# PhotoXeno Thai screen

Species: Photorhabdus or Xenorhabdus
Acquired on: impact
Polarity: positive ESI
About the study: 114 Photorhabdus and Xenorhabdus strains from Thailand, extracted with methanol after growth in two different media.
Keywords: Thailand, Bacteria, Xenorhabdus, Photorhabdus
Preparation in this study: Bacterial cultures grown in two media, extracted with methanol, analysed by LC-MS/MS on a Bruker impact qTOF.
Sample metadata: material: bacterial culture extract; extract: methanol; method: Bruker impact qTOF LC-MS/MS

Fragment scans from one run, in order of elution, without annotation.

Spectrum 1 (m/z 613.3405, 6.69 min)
|m/z (Th)|Abundance %|
|:---|:---|
|95.059|5|
|116.069|2|
|157.096|5|
|159.092|8|
|170.080|1|
|188.069|8|
|189.073|1|
|205.096|7|
|206.101|1|
|209.129|3|
|211.143|1|
|229.156|2|
|251.150|2|
|254.149|15|
|255.150|2|
|279.144|4|
|283.106|2|
|296.172|13|
|297.173|1|
|314.182|5|
|318.183|2|
|321.228|8|
|322.212|13|
|323.216|2|
|342.180|1|
|364.233|12|
|365.238|4|
|367.234|2|
|368.219|2|
|381.260|2|
|392.231|4|
|409.257|3|
|427.266|13|
|428.268|3|
|611.315|4|
|613.345|100|

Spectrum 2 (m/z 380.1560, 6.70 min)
|m/z (Th)|Abundance %|
|:---|:---|
|103.052|8|
|105.069|100|
|116.070|26|
|117.072|6|
|120.044|11|
|120.080|10|
|128.070|29|
|130.063|9|
|134.070|13|
|135.045|7|
|149.058|12|
|167.017|12|
|175.075|7|
|185.096|8|
|189.094|8|
|215.107|7|
|225.092|9|
|227.107|51|
|239.108|8|
|247.156|8|
|253.122|6|
|254.155|7|
|263.143|14|
|269.151|10|
|279.138|10|
|281.155|9|
|293.162|15|
|295.171|8|
|296.164|35|
|298.179|13|
|323.199|11|
|338.211|28|
|340.228|39|
|341.232|9|
|342.171|22|
|361.248|7|

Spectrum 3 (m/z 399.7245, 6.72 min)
|m/z (Th)|Abundance %|
|:---|:---|
|98.059|4|
|105.069|4|
|110.059|100|
|111.044|12|
|111.060|5|
|116.071|6|
|120.080|23|
|126.091|4|
|128.069|12|
|134.978|7|
|135.044|7|
|138.126|8|
|146.081|89|
|147.084|6|
|152.081|4|
|152.142|7|
|176.127|4|
|183.149|10|
|195.149|9|
|197.104|8|
|198.123|8|
|198.148|14|
|211.181|4|
|213.091|15|
|217.133|8|
|223.146|5|
|229.155|29|
|237.168|6|
|243.169|5|
|254.196|4|
|255.138|11|
|257.151|4|
|265.166|8|
|282.190|8|
|378.214|6|
|395.238|8|

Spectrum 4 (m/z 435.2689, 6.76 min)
|m/z (Th)|Abundance %|
|:---|:---|
|126.101|1|
|154.097|1|
|159.092|3|
|188.070|3|
|205.096|2|
|253.165|1|
|255.187|1|
|264.196|2|
|290.711|2|
|320.237|18|
|320.738|7|
|383.751|2|
|384.253|2|
|392.265|2|
|404.763|3|
|413.277|100|
|413.778|47|
|414.280|13|
|414.779|3|
|435.270|2|

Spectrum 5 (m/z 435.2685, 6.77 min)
|m/z (Th)|Abundance %|
|:---|:---|
|99.091|5|
|112.086|5|
|115.086|4|
|116.070|2|
|126.102|8|
|130.064|3|
|152.143|9|
|154.097|6|
|154.159|3|
|159.092|14|
|188.070|18|
|189.074|3|
|194.166|5|
|197.165|2|
|205.097|10|
|225.169|3|
|229.152|2|
|234.170|5|
|239.186|3|
|246.178|4|
|253.167|6|
|264.194|8|
|288.204|3|
|290.713|7|
|297.236|3|
|307.251|5|
|320.237|37|
|320.738|14|
|383.751|5|
|384.251|3|
|401.286|2|
|404.763|6|
|413.276|100|
|413.777|48|
|414.279|15|
|414.782|4|

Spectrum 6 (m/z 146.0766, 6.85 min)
|m/z (Th)|Abundance %|
|:---|:---|
|95.059|12|
|98.059|9|
|99.010|6|
|100.955|6|
|100.991|3|
|102.973|5|
|103.053|100|
|104.055|6|
|105.044|6|
|105.069|6|
|105.979|3|
|106.041|5|
|107.113|5|
|108.012|5|
|110.062|4|
|113.971|6|
|114.989|5|
|115.055|10|
|116.907|6|
|117.066|9|
|128.050|5|
|128.062|6|
|129.064|7|
|131.051|19|
|133.987|4|
|134.918|4|
|135.143|5|
|135.927|6|
|141.068|5|
|144.045|3|
|144.079|3|

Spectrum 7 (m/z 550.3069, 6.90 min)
|m/z (Th)|Abundance %|
|:---|:---|
|100.074|2|
|110.058|6|
|111.043|2|
|116.071|5|
|122.070|17|
|123.077|2|
|128.070|19|
|129.072|2|
|139.097|2|
|140.142|30|
|144.101|3|
|146.081|9|
|170.082|45|
|171.085|6|
|183.149|2|
|188.092|25|
|189.095|2|
|199.071|2|
|200.139|3|
|200.164|100|
|201.168|12|
|202.170|2|
|212.105|2|
|213.094|2|
|215.139|2|
|228.135|2|
|229.153|8|
|244.128|4|
|303.208|2|
|315.109|3|
|326.209|5|
|351.165|2|
|363.226|6|
|364.229|3|
|401.154|2|
|550.313|7|

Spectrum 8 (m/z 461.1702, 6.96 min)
|m/z (Th)|Abundance %|
|:---|:---|
|102.055|2|
|110.059|41|
|111.042|12|
|111.061|4|
|114.055|5|
|116.071|2|
|120.080|3|
|128.070|8|
|129.073|2|
|137.020|2|
|142.086|4|
|146.080|100|
|147.084|9|
|160.061|2|
|183.149|3|
|185.165|6|
|188.070|2|
|195.140|3|
|212.055|3|
|213.161|4|
|225.118|3|
|226.125|2|
|229.154|4|
|237.186|3|
|253.166|2|
|283.081|2|
|310.148|2|
|314.712|3|
|326.243|2|
|327.099|3|
|357.740|2|
|358.284|2|
|379.158|2|
|390.134|3|
|416.151|2|
|461.168|2|

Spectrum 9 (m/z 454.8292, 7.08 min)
|m/z (Th)|Abundance %|
|:---|:---|
|100.075|2|
|103.052|3|
|107.049|4|
|114.090|9|
|117.068|3|
|120.082|3|
|121.066|3|
|123.043|7|
|128.071|4|
|135.043|15|
|142.086|11|
|149.059|4|
|169.098|2|
|181.101|3|
|185.092|2|
|185.164|12|
|196.133|12|
|202.190|5|
|213.160|15|
|214.161|3|
|223.114|3|
|227.106|100|
|227.175|2|
|228.109|17|
|229.116|3|
|237.101|3|
|269.155|26|
|270.158|5|
|315.275|6|
|320.760|16|
|321.263|4|
|326.244|48|
|327.245|9|
|430.276|2|
|439.327|19|
|440.328|6|

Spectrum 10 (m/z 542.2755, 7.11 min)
|m/z (Th)|Abundance %|
|:---|:---|
|116.070|100|
|117.073|7|
|120.055|6|
|120.080|10|
|127.085|6|
|136.075|33|
|137.079|7|
|155.082|14|
|183.149|35|
|187.106|7|
|211.146|6|
|213.086|12|
|229.154|29|
|245.127|9|
|284.161|11|
|285.164|5|
|312.157|13|
|337.224|15|
|360.172|5|
|365.221|7|
|395.162|13|
|396.167|8|
|413.175|7|
|420.219|7|
|420.719|5|
|429.731|8|
|430.232|6|
|437.209|26|
|437.718|12|
|468.746|5|
|475.218|12|
|485.737|20|
|486.236|6|
|493.751|6|
|528.281|16|
|542.277|10|

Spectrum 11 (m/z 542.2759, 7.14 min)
|m/z (Th)|Abundance %|
|:---|:---|
|116.070|100|
|117.072|9|
|120.054|7|
|120.082|6|
|128.070|4|
|136.075|35|
|137.077|7|
|155.081|12|
|183.149|23|
|187.106|4|
|213.086|12|
|217.132|7|
|229.155|22|
|240.169|7|
|266.152|4|
|284.161|15|
|312.155|8|
|326.206|6|
|337.223|18|
|365.216|8|
|382.206|4|
|392.175|4|
|413.174|5|
|420.220|6|
|429.731|8|
|430.231|4|
|437.212|16|
|437.713|6|
|473.272|6|
|475.216|9|
|485.735|15|
|486.244|6|
|528.280|21|
|528.784|7|
|533.249|5|
|542.277|8|

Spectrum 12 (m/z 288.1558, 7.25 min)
|m/z (Th)|Abundance %|
|:---|:---|
|95.083|17|
|96.080|15|
|98.097|20|
|103.051|19|
|105.068|17|
|115.071|15|
|117.070|20|
|121.069|18|
|126.021|17|
|130.098|16|
|131.966|19|
|136.933|25|
|139.129|19|
|140.083|16|
|143.061|29|
|143.117|17|
|144.989|16|
|152.947|19|
|160.022|19|
|183.047|16|
|187.032|54|
|194.099|27|
|194.191|17|
|201.974|15|
|211.072|37|
|211.145|100|
|212.146|22|
|219.103|19|
|220.087|26|
|224.129|16|
|229.222|18|
|233.171|15|
|244.097|28|
|250.073|44|
|254.126|17|
|254.210|29|

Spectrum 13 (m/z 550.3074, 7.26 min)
|m/z (Th)|Abundance %|
|:---|:---|
|100.075|2|
|110.060|2|
|111.043|4|
|116.071|2|
|122.069|1|
|128.070|21|
|129.073|1|
|132.065|1|
|140.143|20|
|141.146|3|
|144.102|6|
|146.082|6|
|155.078|1|
|170.081|34|
|171.085|2|
|188.092|21|
|189.095|2|
|200.164|100|
|201.167|15|
|202.167|1|
|229.155|4|
|244.131|1|
|303.206|2|
|344.133|1|
|363.229|5|
|364.231|2|
|550.315|1|

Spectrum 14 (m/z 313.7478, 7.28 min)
|m/z (Th)|Abundance %|
|:---|:---|
|97.062|42|
|98.986|48|
|101.001|40|
|109.102|27|
|114.090|82|
|122.101|20|
|125.103|24|
|130.087|28|
|131.082|21|
|142.085|100|
|151.087|24|
|154.984|22|
|155.107|51|
|155.164|31|
|156.977|27|
|168.949|21|
|171.153|23|
|176.140|21|
|193.089|22|
|200.165|59|
|215.092|24|
|220.168|43|
|227.176|23|
|233.087|23|
|248.201|59|
|261.178|22|
|266.979|27|
|286.857|25|
|295.143|52|
|295.221|27|
|296.145|40|
|297.167|26|
|300.141|26|
|311.175|28|
|311.251|22|
|312.202|24|

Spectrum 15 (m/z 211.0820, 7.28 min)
|m/z (Th)|Abundance %|
|:---|:---|
|97.038|1|
|98.059|5|
|114.090|2|
|115.053|26|
|116.057|3|
|138.128|2|
|139.054|3|
|140.049|17|
|141.054|3|
|142.065|6|
|154.073|3|
|155.155|2|
|165.056|1|
|166.066|6|
|167.061|18|
|168.068|14|
|169.076|100|
|170.079|10|
|171.083|1|
|183.150|2|
|185.071|3|
|192.067|8|
|193.076|66|
|193.116|1|
|194.079|10|

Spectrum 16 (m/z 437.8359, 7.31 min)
|m/z (Th)|Abundance %|
|:---|:---|
|114.091|19|
|116.068|3|
|122.071|4|
|123.079|5|
|129.101|4|
|137.059|100|
|142.086|29|
|143.088|3|
|147.078|4|
|151.074|8|
|151.111|7|
|171.148|3|
|179.106|51|
|180.110|6|
|185.164|20|
|188.177|5|
|189.127|6|
|193.122|7|
|196.133|19|
|197.136|3|
|207.138|71|
|208.141|6|
|213.160|26|
|214.163|8|
|217.133|5|
|220.166|3|
|227.176|4|
|249.185|24|
|250.191|5|
|301.258|6|
|312.227|5|
|313.750|21|
|314.251|8|
|326.245|49|
|327.248|8|
|414.344|4|

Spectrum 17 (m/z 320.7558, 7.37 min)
|m/z (Th)|Abundance %|
|:---|:---|
|110.074|17|
|114.090|43|
|120.067|16|
|130.065|21|
|134.956|24|
|134.978|32|
|139.119|17|
|142.086|61|
|159.091|20|
|162.974|100|
|179.155|43|
|182.013|17|
|182.158|20|
|185.164|44|
|188.071|20|
|189.074|16|
|196.133|16|
|199.025|14|
|202.015|17|
|202.192|15|
|203.040|27|
|213.159|15|
|226.168|16|
|228.170|26|
|240.988|22|
|243.154|16|
|253.166|33|
|259.858|30|
|299.235|17|
|303.208|14|
|303.240|15|
|304.244|16|
|306.885|16|
|307.113|21|
|317.217|16|
|320.760|26|

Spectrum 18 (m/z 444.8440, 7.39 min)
|m/z (Th)|Abundance %|
|:---|:---|
|103.123|5|
|114.090|24|
|137.059|100|
|138.062|8|
|142.086|27|
|147.081|4|
|151.075|10|
|151.111|7|
|179.107|66|
|180.110|8|
|185.165|25|
|191.107|8|
|193.123|8|
|196.133|28|
|202.191|9|
|207.138|84|
|208.141|10|
|213.160|20|
|214.163|6|
|227.175|6|
|241.016|6|
|249.185|27|
|250.188|7|
|283.063|20|
|315.275|7|
|320.760|38|
|321.260|13|
|324.162|6|
|326.244|64|
|327.247|12|
|352.159|6|
|353.147|5|
|370.169|21|
|371.172|8|
|439.328|35|
|440.329|9|

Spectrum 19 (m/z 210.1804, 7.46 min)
|m/z (Th)|Abundance %|
|:---|:---|
|95.049|2|
|95.086|3|
|96.044|39|
|96.078|4|
|97.051|9|
|98.059|30|
|105.000|2|
|107.084|4|
|108.078|2|
|109.063|5|
|109.101|3|
|110.024|3|
|110.059|3|
|112.075|3|
|114.090|13|
|115.053|8|
|122.092|3|
|123.003|3|
|123.114|3|
|127.084|3|
|137.068|5|
|138.128|6|
|140.048|3|
|143.009|3|
|143.086|3|
|153.064|3|
|154.072|8|
|155.076|3|
|166.122|2|
|167.059|6|
|168.138|100|
|169.076|4|
|169.141|20|
|183.151|7|
|189.115|2|
|193.077|5|

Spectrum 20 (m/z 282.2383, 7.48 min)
|m/z (Th)|Abundance %|
|:---|:---|
|95.085|4|
|105.032|4|
|110.060|3|
|115.053|6|
|120.079|4|
|128.063|3|
|136.074|2|
|142.042|3|
|144.060|2|
|154.085|3|
|154.159|5|
|155.060|4|
|165.070|4|
|178.078|6|
|190.078|6|
|191.085|53|
|192.093|100|
|193.097|20|
|196.169|2|
|201.047|2|
|202.078|19|
|203.085|35|
|204.090|12|
|205.102|12|
|206.103|3|
|214.179|8|
|219.082|7|
|220.088|95|
|221.092|25|
|222.092|2|
|231.082|3|
|235.112|6|
|236.199|3|
|240.194|6|
|250.216|2|
|282.242|89|

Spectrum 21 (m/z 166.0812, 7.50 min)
|m/z (Th)|Abundance %|
|:---|:---|
|95.992|10|
|98.058|34|
|100.000|15|
|100.071|12|
|103.053|67|
|104.993|12|
|105.065|14|
|106.065|10|
|107.984|17|
|108.016|12|
|108.067|10|
|109.005|19|
|110.010|16|
|111.044|12|
|111.936|10|
|113.000|12|
|113.069|11|
|115.053|12|
|116.986|12|
|119.001|28|
|120.080|100|
|121.013|10|
|121.081|29|
|123.096|10|
|127.013|12|
|130.008|11|
|134.955|12|
|135.925|12|
|136.917|16|
|137.071|15|
|138.052|11|
|138.084|12|
|139.001|15|
|149.012|10|
|153.089|10|
|163.048|14|

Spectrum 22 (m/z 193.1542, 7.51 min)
|m/z (Th)|Abundance %|
|:---|:---|
|95.048|12|
|95.085|16|
|97.027|7|
|97.063|19|
|98.059|56|
|104.995|12|
|105.043|8|
|105.069|22|
|106.063|10|
|107.047|22|
|107.084|17|
|108.059|8|
|111.043|100|
|112.023|6|
|113.059|27|
|114.061|7|
|115.052|7|
|121.064|8|
|121.102|15|
|123.080|10|
|124.111|32|
|125.057|14|
|125.096|7|
|135.043|25|
|137.070|12|
|137.096|7|
|143.975|8|
|149.037|12|
|151.000|7|
|153.063|9|
|154.073|32|
|169.134|13|
|176.105|7|
|181.122|56|
|182.123|8|
|191.086|23|

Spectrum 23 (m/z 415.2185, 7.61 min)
|m/z (Th)|Abundance %|
|:---|:---|
|100.074|2|
|105.069|6|
|128.070|100|
|129.073|7|
|130.085|27|
|131.089|3|
|149.022|3|
|183.080|2|
|196.097|2|
|209.061|1|
|211.075|9|
|212.080|2|
|229.086|4|
|230.090|1|
|244.097|2|
|245.100|1|
|253.122|2|
|270.148|2|
|271.133|2|
|272.135|1|
|285.135|1|
|286.143|4|
|288.159|18|
|289.162|2|
|352.190|4|
|353.191|2|
|354.205|3|
|415.222|8|

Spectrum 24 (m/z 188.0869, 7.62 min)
|m/z (Th)|Abundance %|
|:---|:---|
|97.992|8|
|98.060|11|
|100.074|100|
|100.930|14|
|100.954|12|
|101.998|11|
|102.945|8|
|106.981|13|
|107.049|8|
|107.958|7|
|110.058|59|
|111.042|30|
|111.061|18|
|113.048|17|
|114.090|28|
|115.052|19|
|118.998|8|
|120.053|8|
|120.955|9|
|124.077|9|
|124.988|14|
|126.953|9|
|128.069|69|
|128.938|11|
|128.985|8|
|129.070|17|
|130.960|10|
|132.056|8|
|144.953|12|
|145.048|11|
|145.067|12|
|145.931|12|
|146.080|8|
|158.059|8|
|176.082|7|
|184.094|8|

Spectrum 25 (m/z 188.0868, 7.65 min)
|m/z (Th)|Abundance %|
|:---|:---|
|100.004|12|
|100.074|79|
|100.932|23|
|106.065|14|
|108.068|10|
|108.908|12|
|110.058|61|
|111.043|100|
|114.091|10|
|115.055|12|
|116.058|19|
|116.988|11|
|117.057|27|
|118.940|12|
|120.079|16|
|121.966|11|
|124.967|14|
|128.070|57|
|128.087|12|
|128.937|23|
|128.961|19|
|129.106|12|
|129.978|12|
|135.080|10|
|139.121|12|
|141.067|10|
|143.948|12|
|144.034|11|
|150.035|18|
|153.033|15|
|162.054|14|
|165.068|16|
|166.994|10|
|171.090|11|
|171.906|12|
|186.218|14|

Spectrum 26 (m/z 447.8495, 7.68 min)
|m/z (Th)|Abundance %|
|:---|:---|
|114.090|34|
|116.070|16|
|137.059|6|
|142.085|61|
|170.083|4|
|171.147|3|
|172.153|3|
|179.106|7|
|185.165|24|
|193.098|5|
|207.137|10|
|213.159|45|
|214.165|6|
|221.093|16|
|227.175|6|
|249.186|11|
|286.235|3|
|291.026|4|
|301.261|5|
|308.161|3|
|312.227|8|
|313.233|3|
|320.759|8|
|321.257|5|
|326.243|100|
|327.246|8|
|340.287|7|
|341.777|10|
|349.172|5|
|357.310|11|
|358.315|3|
|425.315|3|
|439.327|7|
|440.324|4|
|444.183|5|
|447.853|33|

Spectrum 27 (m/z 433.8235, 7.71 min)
|m/z (Th)|Abundance %|
|:---|:---|
|100.076|4|
|101.089|2|
|114.090|33|
|115.093|3|
|130.087|2|
|142.086|47|
|143.088|3|
|143.117|2|
|185.165|43|
|186.169|4|
|196.132|4|
|213.159|49|
|214.163|6|
|227.176|3|
|228.182|2|
|258.186|2|
|270.183|2|
|283.063|2|
|287.213|2|
|298.147|1|
|312.231|4|
|313.228|3|
|323.125|2|
|326.244|100|
|327.247|22|
|327.751|10|
|328.251|7|
|329.259|10|
|330.262|3|
|366.857|2|
|386.280|5|
|412.300|2|
|425.813|2|
|428.327|40|
|429.330|11|
|433.828|26|

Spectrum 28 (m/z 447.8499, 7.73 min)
|m/z (Th)|Abundance %|
|:---|:---|
|114.090|28|
|137.060|6|
|142.085|31|
|147.078|7|
|167.088|5|
|179.107|11|
|185.165|33|
|186.168|6|
|189.063|5|
|193.097|7|
|213.159|40|
|222.096|6|
|227.054|6|
|281.119|6|
|284.228|8|
|308.159|8|
|315.147|5|
|320.759|7|
|326.213|7|
|326.244|100|
|326.656|5|
|327.247|13|
|328.692|7|
|330.142|9|
|341.774|8|
|342.278|12|
|357.311|10|
|358.188|5|
|380.183|6|
|404.733|5|
|412.178|6|
|432.323|5|
|439.331|14|
|444.197|6|
|445.170|6|
|447.854|36|

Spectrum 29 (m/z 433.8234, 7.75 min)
|m/z (Th)|Abundance %|
|:---|:---|
|101.069|2|
|114.091|22|
|115.087|2|
|142.086|28|
|143.087|3|
|152.075|2|
|170.081|2|
|182.118|2|
|185.164|27|
|186.168|3|
|213.159|29|
|214.162|5|
|227.176|3|
|247.028|2|
|258.185|3|
|270.185|2|
|283.062|3|
|308.158|2|
|312.232|2|
|326.244|100|
|326.312|2|
|327.246|12|
|327.752|10|
|328.250|6|
|329.259|5|
|330.262|4|
|341.063|2|
|385.185|2|
|386.280|2|
|412.295|2|
|428.328|22|
|429.327|8|
|430.186|2|
|431.185|3|
|431.261|2|
|433.826|17|

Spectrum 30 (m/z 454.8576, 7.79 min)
|m/z (Th)|Abundance %|
|:---|:---|
|95.058|10|
|98.060|12|
|99.089|11|
|114.090|100|
|121.073|13|
|137.062|10|
|142.086|91|
|143.090|11|
|146.042|11|
|149.070|15|
|163.106|10|
|179.105|18|
|185.167|57|
|186.167|21|
|193.159|18|
|196.136|11|
|202.192|12|
|207.134|14|
|213.159|39|
|213.197|11|
|214.164|12|
|215.080|21|
|215.147|12|
|257.207|9|
|286.232|14|
|298.149|10|
|318.242|10|
|326.242|53|
|327.249|18|
|331.146|9|
|339.299|14|
|368.157|13|
|370.143|11|
|371.325|22|
|378.199|11|
|409.377|10|

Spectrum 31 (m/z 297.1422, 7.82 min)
|m/z (Th)|Abundance %|
|:---|:---|
|95.083|13|
|97.100|9|
|115.053|8|
|118.006|4|
|118.065|5|
|120.080|5|
|121.103|6|
|125.084|6|
|133.948|5|
|134.956|4|
|136.061|5|
|136.113|4|
|139.996|5|
|142.075|6|
|154.983|5|
|165.068|4|
|180.985|5|
|191.083|7|
|192.096|11|
|200.044|5|
|202.078|6|
|205.101|5|
|207.074|6|
|213.111|10|
|215.033|4|
|219.023|4|
|220.048|5|
|220.090|8|
|221.095|8|
|225.167|4|
|235.104|4|
|252.159|4|
|254.143|5|
|268.174|4|
|283.273|4|
|297.146|100|

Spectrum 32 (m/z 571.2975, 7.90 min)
|m/z (Th)|Abundance %|
|:---|:---|
|134.081|2|
|145.095|3|
|260.160|4|
|278.171|3|
|294.205|7|
|295.207|1|
|297.146|100|
|298.149|18|
|299.153|3|
|321.089|1|
|438.299|2|
|535.363|1|
|553.359|4|
|571.301|4|

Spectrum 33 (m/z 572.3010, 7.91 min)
|m/z (Th)|Abundance %|
|:---|:---|
|99.090|4|
|116.068|10|
|117.072|3|
|129.101|3|
|134.081|8|
|136.060|3|
|145.097|7|
|156.063|4|
|180.063|3|
|193.158|19|
|194.162|3|
|217.119|4|
|231.135|3|
|235.103|3|
|260.162|14|
|272.093|3|
|276.193|3|
|278.171|11|
|294.206|17|
|295.211|5|
|297.146|100|
|298.148|19|
|300.158|5|
|303.090|4|
|304.079|3|
|304.669|4|
|321.094|4|
|326.244|5|
|329.151|3|
|339.194|3|
|340.879|3|
|360.215|3|
|473.938|3|
|535.354|3|
|553.357|6|
|570.299|4|

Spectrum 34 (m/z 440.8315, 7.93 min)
|m/z (Th)|Abundance %|
|:---|:---|
|114.055|2|
|114.091|20|
|116.071|4|
|142.086|29|
|143.088|4|
|158.082|3|
|159.093|2|
|185.165|28|
|186.074|2|
|186.169|3|
|196.134|6|
|211.145|3|
|213.160|28|
|214.162|4|
|227.175|3|
|278.215|3|
|283.064|4|
|308.160|2|
|324.161|2|
|326.205|2|
|326.244|100|
|326.303|3|
|327.247|21|
|328.246|3|
|329.261|2|
|334.759|9|
|335.262|4|
|335.762|2|
|343.273|11|
|359.180|2|
|396.186|2|
|398.203|2|
|400.295|6|
|438.257|2|
|439.327|8|
|440.834|8|

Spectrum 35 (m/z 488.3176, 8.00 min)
|m/z (Th)|Abundance %|
|:---|:---|
|100.074|8|
|106.064|12|
|111.044|8|
|118.065|10|
|129.100|10|
|135.091|100|
|136.095|9|
|174.075|9|
|178.032|15|
|181.085|8|
|185.166|15|
|190.071|11|
|211.141|14|
|213.157|34|
|214.109|16|
|224.196|9|
|229.151|9|
|241.014|9|
|245.079|47|
|248.174|16|
|251.047|18|
|263.161|9|
|283.065|11|
|309.096|13|
|311.150|11|
|326.120|9|
|344.130|32|
|353.161|9|
|370.165|12|
|371.169|35|
|372.165|9|
|373.174|10|
|375.236|10|
|386.141|19|
|387.143|16|
|484.256|9|

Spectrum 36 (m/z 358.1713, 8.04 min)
|m/z (Th)|Abundance %|
|:---|:---|
|105.070|30|
|106.065|32|
|109.086|16|
|124.059|18|
|132.101|26|
|133.032|27|
|138.091|23|
|142.060|22|
|147.068|17|
|150.996|23|
|158.096|21|
|175.117|20|
|189.072|21|
|192.091|30|
|198.173|18|
|201.011|17|
|203.086|26|
|205.101|27|
|217.098|62|
|220.088|100|
|221.096|20|
|228.139|21|
|231.107|26|
|245.092|38|
|254.222|28|
|260.066|20|
|263.101|34|
|268.261|17|
|269.123|17|
|271.016|21|
|287.176|33|
|288.099|69|
|315.125|32|
|320.124|32|
|329.188|40|
|329.712|18|

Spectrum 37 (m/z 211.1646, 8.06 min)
|m/z (Th)|Abundance %|
|:---|:---|
|95.048|11|
|95.084|13|
|97.027|5|
|97.064|19|
|98.059|18|
|99.043|7|
|103.052|6|
|105.070|9|
|107.085|25|
|109.063|8|
|109.102|5|
|111.043|77|
|111.079|8|
|112.045|9|
|113.059|43|
|114.090|12|
|119.086|5|
|121.063|19|
|121.100|6|
|123.079|6|
|125.058|20|
|126.065|4|
|127.075|12|
|133.101|5|
|135.114|6|
|136.120|6|
|137.094|13|
|138.099|4|
|138.128|4|
|139.074|9|
|149.130|4|
|154.075|5|
|169.123|11|
|195.138|100|
|196.142|9|
|209.154|15|

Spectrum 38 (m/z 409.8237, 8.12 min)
|m/z (Th)|Abundance %|
|:---|:---|
|100.074|2|
|114.090|61|
|115.095|2|
|128.070|4|
|140.142|4|
|142.086|76|
|143.087|9|
|159.081|2|
|185.165|59|
|186.168|6|
|196.135|3|
|200.164|8|
|210.185|3|
|213.159|63|
|214.163|11|
|227.175|5|
|264.233|4|
|281.259|26|
|282.262|5|
|303.751|11|
|304.254|7|
|326.244|100|
|327.247|16|
|328.226|16|
|329.200|3|
|329.228|6|
|351.191|2|
|360.253|28|
|361.259|10|
|380.326|58|
|381.329|17|
|388.245|3|
|406.258|45|
|407.263|23|
|408.265|2|
|409.828|34|

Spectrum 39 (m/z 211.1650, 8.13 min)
|m/z (Th)|Abundance %|
|:---|:---|
|95.048|4|
|95.084|9|
|97.028|4|
|97.063|5|
|98.058|5|
|99.042|8|
|105.043|1|
|105.069|3|
|107.047|2|
|107.085|5|
|109.063|2|
|109.100|2|
|111.043|32|
|111.079|3|
|112.047|2|
|113.059|11|
|114.062|2|
|114.092|3|
|121.064|5|
|123.080|2|
|125.060|4|
|125.096|2|
|127.073|3|
|133.100|3|
|135.115|1|
|137.097|3|
|139.075|5|
|153.089|1|
|154.074|4|
|155.154|2|
|169.122|3|
|183.150|3|
|195.138|27|
|196.142|5|
|209.154|5|
|211.169|100|

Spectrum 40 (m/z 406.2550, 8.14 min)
|m/z (Th)|Abundance %|
|:---|:---|
|100.074|5|
|110.059|3|
|114.090|100|
|115.093|6|
|129.070|4|
|142.086|64|
|143.087|10|
|159.081|4|
|168.138|2|
|185.165|30|
|186.168|4|
|196.134|4|
|197.134|3|
|210.188|5|
|211.149|3|
|212.201|3|
|213.160|32|
|214.163|3|
|263.247|2|
|264.231|11|
|265.237|3|
|281.259|18|
|282.264|8|
|326.243|24|
|327.248|3|
|328.227|18|
|329.199|3|
|329.228|6|
|338.279|2|
|342.242|5|
|360.253|31|
|361.258|3|
|380.327|52|
|381.331|13|
|382.337|2|
|388.248|5|
